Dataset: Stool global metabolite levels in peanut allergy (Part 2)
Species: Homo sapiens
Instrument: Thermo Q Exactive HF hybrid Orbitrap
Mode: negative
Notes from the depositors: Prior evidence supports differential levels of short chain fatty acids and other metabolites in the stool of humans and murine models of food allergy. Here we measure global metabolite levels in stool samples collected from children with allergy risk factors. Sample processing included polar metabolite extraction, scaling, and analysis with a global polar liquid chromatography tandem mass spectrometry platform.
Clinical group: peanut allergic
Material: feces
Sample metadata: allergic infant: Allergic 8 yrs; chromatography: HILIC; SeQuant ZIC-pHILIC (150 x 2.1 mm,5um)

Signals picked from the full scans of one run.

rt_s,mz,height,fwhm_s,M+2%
1654,156.939,1.3e5,28,-
1654,101.060,1.1e5,24,-
1654,96.988,6.5e4,21,-
1654,164.071,5.8e4,43,-
1654,96.976,5.0e4,23,-
1654,93.018,4.9e4,21,-
1654,72.980,4.9e4,33,-
1654,199.170,4.6e4,168,-
1654,135.044,4.2e4,7,-
1654,91.038,4.0e4,26,-
1654,91.037,4.0e4,56,-
1655,116.982,2.7e5,15,-
1655,160.986,2.7e5,7,-
1655,118.963,9.3e4,7,-
1655,96.969,8.7e4,20,-
1655,139.945,7.9e4,23,-
1655,117.954,7.3e4,22,-
1655,129.055,7.3e4,42,-
1657,160.912,2.9e5,7,-
1657,162.953,2.4e5,31,-
1657,115.076,1.0e5,30,-
1657,299.865,7.8e4,19,-
1657,95.967,7.6e4,33,-
1657,278.852,6.8e4,21,-
1658,119.001,2.7e5,32,-
1658,97.983,2.2e5,28,-
1658,74.967,1.5e5,16,-
1658,100.964,1.2e5,10,-
1658,139.944,1.2e5,35,-
1658,322.841,9.6e4,31,-
1658,238.876,4.2e4,15,-
1659,498.774,2.3e5,19,-
1659,282.887,2.0e5,35,-
1659,222.885,1.9e5,37,-
1659,512.685,1.6e5,16,-
1659,159.965,1.4e5,19,-
1659,90.027,1.3e5,9,-
1659,500.773,9.8e4,13,-
1659,115.975,8.9e4,5,-
1659,476.728,8.6e4,18,-
1659,171.138,7.6e4,16,-
1659,172.925,7.5e4,28,-
1659,612.643,6.6e4,12,-
1659,244.893,6.3e4,21,-
1659,244.910,5.4e4,20,-
1659,522.754,5.2e4,13,-
1659,194.907,4.7e4,13,-
1659,76.969,4.4e4,50,-
1659,115.039,4.0e4,37,-
1659,183.905,4.0e4,19,-
1659,652.596,3.9e4,6,-
1659,712.597,3.9e4,15,-
1659,174.985,3.8e4,10,-
1660,536.730,2.6e5,19,41
1660,474.730,2.1e5,18,-
1660,430.739,1.8e5,18,-
1660,382.844,1.2e5,29,-
1660,636.687,1.2e5,19,-
1660,89.038,1.1e5,37,-
1660,256.870,1.1e5,20,-
1660,240.857,1.0e5,25,-
1660,238.885,9.3e4,33,-
1660,131.071,6.9e4,18,-
1660,422.798,6.6e4,23,-
1660,638.686,6.5e4,13,-
1660,210.881,5.7e4,13,-
1660,574.685,5.5e4,11,-
1660,698.687,5.0e4,9,-
1660,202.901,4.9e4,9,-
1660,114.055,4.5e4,10,-
1660,620.712,3.8e4,7,-
1660,576.684,3.8e4,17,-
1660,614.640,3.7e4,17,-
1662,420.800,2.0e5,29,-
1662,520.756,8.4e4,22,-
1662,340.813,7.8e4,15,-
1662,458.755,7.4e4,19,-
1662,360.797,7.3e4,13,-
1662,179.929,6.3e4,28,-
1662,496.711,6.1e4,25,-
1662,674.642,6.1e4,19,-
1662,282.867,4.7e4,9,-
1662,736.641,4.4e4,11,-
1662,98.947,3.7e4,10,-
1663,294.826,2.4e5,20,-
1663,358.799,1.9e5,27,-
1663,94.992,1.5e5,12,-
1663,198.853,1.2e5,31,-
1663,598.731,1.1e5,19,-
1663,236.794,9.5e4,26,-
1663,514.683,7.3e4,13,-
1663,432.738,7.2e4,12,-
1663,145.949,6.9e4,26,-
1663,123.980,6.6e4,23,-
1663,414.766,5.5e4,26,-
1663,650.597,4.8e4,5,-
1663,154.879,4.7e4,29,-
1663,124.040,3.9e4,17,-
1663,188.980,3.8e4,6,-
1664,218.914,1.5e5,23,-
1664,100.964,1.3e5,19,-
1664,161.944,1.2e5,43,-
1664,198.957,8.8e4,10,-
1664,87.008,8.8e4,10,-
1664,115.975,8.3e4,10,-
1664,117.954,8.0e4,13,-
1664,95.979,7.5e4,18,-
1664,89.039,7.4e4,6,-
1664,236.929,6.4e4,10,-
1664,92.033,5.2e4,24,-
1664,600.729,5.0e4,12,-
1664,262.910,4.6e4,22,-
1664,239.862,4.4e4,7,-
1664,141.979,3.9e4,5,-
1664,101.959,3.8e4,21,-
1664,284.886,3.8e4,20,-
1665,144.954,1.8e5,31,-
1665,183.965,6.3e4,33,-
1665,92.024,4.8e4,10,-
1665,440.769,4.5e4,11,-
1665,138.991,4.1e4,13,-
1665,260.983,3.7e4,6,-
1666,160.986,2.1e5,10,-
1666,116.982,2.0e5,9,-
1666,254.863,1.7e5,36,-
1666,198.855,9.6e4,23,-
1666,140.005,7.5e4,10,-
1666,236.797,7.0e4,7,-
1666,95.968,6.2e4,11,-
1668,182.910,1.4e5,27,-
1668,92.021,8.4e4,126,-
1668,93.000,8.3e4,25,-
1668,74.992,5.7e4,16,-
1668,93.018,4.9e4,10,-
1668,117.018,4.8e4,10,-
1668,156.951,4.3e4,29,-
1668,128.034,4.3e4,12,-
1669,72.957,4.7e4,19,-
1669,103.039,4.3e4,10,-
1670,89.008,1.0e5,21,-
1670,159.066,4.7e4,13,-
1671,159.965,8.7e4,6,-
1671,98.024,4.4e4,21,-
1673,123.980,4.8e4,11,-
1673,117.018,4.7e4,5,-
1673,151.039,4.0e4,42,-
1674,129.055,6.7e4,21,-
1675,95.979,8.4e4,11,-
1675,91.039,7.4e4,16,-
1675,131.071,6.4e4,15,-
1675,96.988,4.2e4,14,-
1676,116.936,1.8e5,10,-
1676,156.939,1.4e5,48,-
1676,140.978,1.2e5,13,-
1676,101.060,8.2e4,16,-
1676,93.018,5.4e4,12,-
1676,164.071,4.9e4,26,-
1676,102.055,4.2e4,10,-
1679,139.945,5.8e4,6,-
1679,198.855,5.2e4,8,-
1679,128.034,4.8e4,20,-
1679,115.039,4.0e4,13,-
1680,89.039,9.7e4,14,-
1680,100.965,5.1e4,8,-
1680,103.039,4.7e4,22,-
1680,75.008,4.2e4,41,-
1681,160.985,1.5e5,6,-
1681,117.954,4.9e4,14,-
1681,98.024,4.1e4,23,-
1681,96.976,4.1e4,23,-
1683,119.001,6.6e4,6,-
1686,101.023,4.3e4,22,-
1686,117.954,4.0e4,9,-
1688,89.008,9.7e4,21,-
1688,162.953,4.8e4,9,-
1688,94.963,4.0e4,40,-
1688,91.005,3.9e4,49,-
1689,121.029,1.5e5,88,-
1690,129.055,5.7e4,25,-
1690,162.939,5.4e4,46,-
1692,131.071,5.4e4,48,-
1693,89.039,5.3e4,8,-
1693,117.018,3.8e4,21,-
1693,141.973,3.8e4,7,-
1697,96.976,4.3e4,53,-
1698,93.018,4.5e4,31,-
1701,89.038,6.6e4,5,-
1701,101.023,4.7e4,15,-
1704,204.913,1.8e5,39,-
1704,120.971,3.8e4,15,-
1708,89.038,6.8e4,4,-
1709,140.965,4.6e4,18,-
1710,91.039,7.4e4,68,-
1713,129.055,4.7e4,38,-
1714,74.993,1.9e5,33,-
1714,89.008,8.1e4,12,-
1714,89.038,3.9e4,5,-
1715,244.905,4.5e4,37,-
1717,134.960,1.0e5,55,-
1717,101.023,4.8e4,37,-
1719,89.039,7.2e4,5,-
1722,120.972,4.2e4,13,-
1723,115.076,1.1e5,95,-
1723,89.008,7.5e4,7,-
1729,89.008,8.0e4,7,-
1730,89.039,6.6e4,12,-
1733,89.008,8.4e4,10,-
1735,120.972,3.7e4,22,-
1741,89.038,7.1e4,14,-
1742,140.965,6.0e4,53,-
1743,122.967,1.5e5,46,-
1746,101.060,1.1e5,73,-
1750,101.023,5.1e4,23,-
1751,89.038,8.8e4,12,-
1751,93.018,3.7e4,19,-
1752,129.055,4.4e4,21,-
1752,116.959,4.3e4,22,-
1754,134.960,1.1e5,20,-
1755,94.963,3.7e4,11,-
1757,121.029,1.4e5,30,-
1759,89.008,7.9e4,8,-
1763,89.009,7.1e4,5,-
1763,129.055,4.1e4,9,-
1766,93.018,4.1e4,8,-
1767,89.008,8.9e4,9,-
1769,101.023,4.4e4,19,-
1773,89.038,8.6e4,17,-
1775,122.967,1.7e5,32,-
1778,120.971,3.9e4,7,-
1782,171.138,4.6e4,93,-
1783,101.023,4.1e4,12,-
1783,120.971,3.8e4,12,-
1790,122.967,1.5e5,19,-
1795,89.008,8.6e4,15,-
